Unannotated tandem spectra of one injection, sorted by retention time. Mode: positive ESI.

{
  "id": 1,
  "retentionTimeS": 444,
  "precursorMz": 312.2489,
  "mz": [245.223, 263.235, 275.198, 277.214, 279.229, 280.261, 292.224, 293.210, 294.240, 295.225],
  "intensity": [19, 22, 32, 100, 36, 28, 26, 40, 27, 48]
}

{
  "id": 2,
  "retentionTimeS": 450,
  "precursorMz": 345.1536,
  "mz": [155.102, 172.082, 172.128, 198.062, 200.160, 226.057, 240.228, 241.231, 258.084, 261.217],
  "intensity": [19, 19, 16, 91, 15, 16, 100, 19, 55, 14]
}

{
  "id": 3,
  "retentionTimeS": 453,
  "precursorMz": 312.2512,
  "mz": [119.081, 135.074, 135.110, 145.096, 151.107, 153.121, 159.112, 169.118, 217.191, 277.214],
  "intensity": [53, 54, 49, 62, 100, 52, 54, 55, 47, 53]
}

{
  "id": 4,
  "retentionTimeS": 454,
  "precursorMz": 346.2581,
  "mz": [145.097, 147.075, 149.128, 154.154, 155.101, 163.106, 200.161, 204.932, 240.228, 343.106],
  "intensity": [14, 16, 14, 37, 26, 16, 23, 23, 100, 14]
}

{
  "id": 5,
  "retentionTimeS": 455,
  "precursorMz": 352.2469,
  "mz": [227.215, 236.122, 292.226, 309.295, 311.311, 312.314, 329.322, 330.325, 350.228, 352.245],
  "intensity": [7, 11, 6, 6, 93, 25, 100, 24, 15, 33]
}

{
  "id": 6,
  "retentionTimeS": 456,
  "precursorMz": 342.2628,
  "mz": [121.096, 123.074, 135.111, 154.118, 172.127, 173.127, 240.229, 241.232, 243.207, 308.292],
  "intensity": [15, 13, 25, 14, 19, 14, 100, 29, 16, 16]
}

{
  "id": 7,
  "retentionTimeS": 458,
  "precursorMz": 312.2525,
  "mz": [121.096, 131.080, 133.095, 147.111, 149.092, 151.107, 165.123, 166.126, 179.138, 277.214],
  "intensity": [17, 16, 16, 26, 28, 13, 100, 14, 15, 49]
}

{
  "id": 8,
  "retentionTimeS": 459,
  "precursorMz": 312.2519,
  "mz": [133.095, 147.111, 149.091, 151.106, 165.122, 171.112, 179.138, 247.202, 277.213, 293.211],
  "intensity": [30, 15, 18, 23, 100, 15, 31, 24, 48, 14]
}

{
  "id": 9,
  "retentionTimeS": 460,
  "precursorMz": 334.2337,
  "mz": [121.094, 155.099, 166.896, 172.859, 180.093, 200.851, 227.838, 254.866, 295.194, 334.233],
  "intensity": [86, 63, 75, 56, 63, 56, 61, 89, 100, 83]
}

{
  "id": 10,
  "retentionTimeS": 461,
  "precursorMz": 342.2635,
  "mz": [133.097, 135.074, 154.116, 155.102, 170.112, 172.128, 204.932, 227.195, 240.229, 241.232],
  "intensity": [14, 20, 18, 24, 13, 13, 18, 16, 100, 23]
}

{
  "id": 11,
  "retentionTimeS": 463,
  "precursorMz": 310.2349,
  "mz": [123.110, 141.085, 151.107, 163.106, 165.122, 177.122, 179.139, 181.118, 268.263, 275.197],
  "intensity": [33, 41, 40, 36, 77, 32, 46, 45, 57, 100]
}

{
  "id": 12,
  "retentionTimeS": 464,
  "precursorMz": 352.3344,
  "mz": [159.112, 172.128, 175.142, 177.121, 194.110, 227.198, 236.123, 275.200, 276.156, 350.232],
  "intensity": [36, 60, 36, 35, 44, 48, 100, 52, 54, 50]
}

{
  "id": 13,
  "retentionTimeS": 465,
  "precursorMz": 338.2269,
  "mz": [233.223, 243.208, 261.219, 279.229, 292.223, 296.255, 334.232, 335.237, 336.249, 338.229],
  "intensity": [28, 37, 82, 100, 39, 27, 28, 27, 82, 86]
}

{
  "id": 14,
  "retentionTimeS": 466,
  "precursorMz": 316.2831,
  "mz": [119.080, 121.096, 133.096, 147.112, 161.128, 179.139, 180.142, 219.170, 256.260, 270.277],
  "intensity": [27, 31, 48, 50, 32, 83, 44, 100, 40, 61]
}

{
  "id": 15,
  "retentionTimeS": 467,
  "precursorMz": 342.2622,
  "mz": [119.081, 121.096, 131.079, 135.112, 154.118, 155.101, 204.932, 240.228, 241.234, 308.294],
  "intensity": [26, 27, 26, 48, 26, 49, 26, 100, 31, 27]
}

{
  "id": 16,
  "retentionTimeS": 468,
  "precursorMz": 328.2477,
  "mz": [119.079, 135.111, 137.090, 139.070, 149.091, 149.128, 179.138, 193.154, 247.201, 283.122],
  "intensity": [56, 56, 56, 59, 100, 46, 78, 68, 60, 71]
}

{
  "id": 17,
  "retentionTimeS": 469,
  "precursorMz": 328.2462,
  "mz": [121.096, 133.095, 137.089, 141.086, 151.106, 165.122, 181.153, 191.010, 247.202, 277.214],
  "intensity": [43, 100, 68, 53, 96, 52, 87, 45, 53, 74]
}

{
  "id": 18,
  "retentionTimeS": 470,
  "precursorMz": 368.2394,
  "mz": [155.983, 192.957, 194.110, 206.110, 220.125, 235.113, 252.119, 268.260, 308.291, 334.233],
  "intensity": [36, 41, 46, 100, 41, 35, 37, 78, 91, 51]
}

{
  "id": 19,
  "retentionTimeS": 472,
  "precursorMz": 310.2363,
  "mz": [119.081, 147.111, 149.091, 151.105, 155.101, 177.122, 179.138, 195.134, 247.202, 275.198],
  "intensity": [47, 64, 87, 59, 50, 56, 100, 53, 52, 83]
}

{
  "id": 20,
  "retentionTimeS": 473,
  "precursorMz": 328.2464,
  "mz": [137.091, 147.112, 149.091, 151.106, 161.128, 165.123, 167.138, 179.138, 193.097, 277.212],
  "intensity": [71, 54, 63, 69, 50, 73, 97, 64, 44, 100]
}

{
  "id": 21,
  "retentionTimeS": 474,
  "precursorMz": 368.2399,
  "mz": [151.091, 163.107, 206.111, 252.120, 268.261, 293.209, 308.293, 309.298, 324.324, 350.288],
  "intensity": [26, 28, 81, 38, 91, 28, 100, 33, 37, 30]
}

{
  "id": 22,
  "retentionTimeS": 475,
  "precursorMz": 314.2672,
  "mz": [115.049, 159.039, 187.034, 191.081, 192.085, 193.096, 219.077, 220.080, 255.229, 256.233],
  "intensity": [15, 25, 25, 78, 19, 12, 100, 19, 96, 15]
}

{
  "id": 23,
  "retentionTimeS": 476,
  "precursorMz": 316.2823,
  "mz": [115.049, 159.039, 187.034, 191.081, 192.086, 193.095, 219.077, 220.080, 255.229, 256.232],
  "intensity": [8, 10, 15, 39, 8, 6, 41, 6, 100, 15]
}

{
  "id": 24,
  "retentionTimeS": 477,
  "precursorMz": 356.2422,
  "mz": [172.082, 198.062, 199.065, 200.077, 216.073, 226.057, 232.104, 255.229, 258.084, 259.087],
  "intensity": [25, 82, 11, 13, 25, 30, 37, 11, 100, 11]
}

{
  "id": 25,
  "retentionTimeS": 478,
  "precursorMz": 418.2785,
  "mz": [155.102, 191.081, 225.041, 227.056, 229.140, 230.144, 251.120, 272.055, 291.066, 383.244],
  "intensity": [28, 10, 12, 18, 100, 7, 7, 5, 8, 13]
}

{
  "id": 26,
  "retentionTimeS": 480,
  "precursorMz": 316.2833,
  "mz": [133.095, 147.111, 149.126, 159.039, 161.128, 191.081, 192.084, 219.076, 219.170, 255.229],
  "intensity": [25, 26, 17, 26, 19, 86, 17, 61, 18, 100]
}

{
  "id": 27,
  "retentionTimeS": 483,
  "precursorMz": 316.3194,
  "mz": [254.282, 255.230, 272.293, 273.296, 298.308, 299.312, 300.314, 316.319],
  "intensity": [2, 1, 4, 1, 30, 6, 1, 100]
}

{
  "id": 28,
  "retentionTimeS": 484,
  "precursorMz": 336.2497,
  "mz": [155.101, 166.896, 191.832, 215.121, 259.165, 281.192, 295.193, 299.202, 313.206, 336.250],
  "intensity": [40, 29, 28, 33, 64, 44, 31, 33, 28, 100]
}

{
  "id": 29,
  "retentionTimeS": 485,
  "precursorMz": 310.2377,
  "mz": [119.080, 121.095, 133.095, 145.095, 149.090, 155.101, 179.138, 191.138, 195.134, 293.209],
  "intensity": [69, 82, 65, 88, 100, 85, 71, 61, 58, 67]
}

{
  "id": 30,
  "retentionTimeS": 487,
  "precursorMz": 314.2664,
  "mz": [119.081, 121.096, 123.112, 133.095, 135.111, 147.111, 155.101, 161.128, 254.281, 298.308],
  "intensity": [38, 39, 47, 54, 48, 48, 56, 32, 35, 100]
}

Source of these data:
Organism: Aspergillus nidulans
MS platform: impact II
Medium: EG:JM
Method: Bruker impact II
Strain: FGSC A4
Study: Aspergillus nidulans FGSC A4 in different media
Keywords: Aspergillus nidulans FGSC A4, Aspergillus
